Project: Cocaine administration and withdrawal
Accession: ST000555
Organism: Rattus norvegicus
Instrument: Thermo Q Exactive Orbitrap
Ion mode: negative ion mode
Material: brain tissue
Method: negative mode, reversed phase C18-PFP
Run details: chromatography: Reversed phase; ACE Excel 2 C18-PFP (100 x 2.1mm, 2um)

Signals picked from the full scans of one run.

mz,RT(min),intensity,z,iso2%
138.1,5.52,5.9e3,-,-
862.4,5.53,5.1e4,1,-
893.5,5.53,3.7e4,1,-
522.2,5.53,2.9e4,-,-
438.4,5.53,2.7e4,-,-
895.7,5.53,2.0e4,-,-
675.4,5.53,1.7e4,-,-
480.4,5.53,1.5e4,-,-
830.0,5.53,1.3e4,-,-
620.0,5.53,1.1e4,-,-
624.9,5.53,9.7e3,-,-
435.4,5.54,4.3e4,-,-
915.2,5.54,2.4e4,-,-
381.2,5.54,1.8e4,-,-
852.7,5.54,1.6e4,-,-
879.4,5.54,1.6e4,-,-
708.6,5.54,1.4e4,-,-
932.3,5.54,1.3e4,-,-
938.4,5.54,1.3e4,-,-
707.5,5.54,1.3e4,-,-
623.7,5.54,9.9e3,-,-
971.2,5.54,9.5e3,-,-
85.0,5.54,9.0e3,-,-
200.3,5.54,7.1e3,-,-
261.3,5.54,6.6e3,-,-
856.4,5.54,5.5e3,-,-
887.2,5.54,4.8e4,-,-
464.4,5.54,4.0e4,-,-
341.2,5.54,3.4e4,-,-
627.5,5.54,2.8e4,-,-
718.4,5.54,2.7e4,-,-
685.2,5.54,2.1e4,-,-
606.2,5.54,2.1e4,-,-
736.6,5.54,2.0e4,-,-
820.1,5.54,1.8e4,-,-
945.7,5.54,1.3e4,-,-
814.2,5.54,1.2e4,-,-
731.6,5.54,1.2e4,-,-
962.1,5.54,9.8e3,-,-
680.3,5.54,6.8e3,-,-
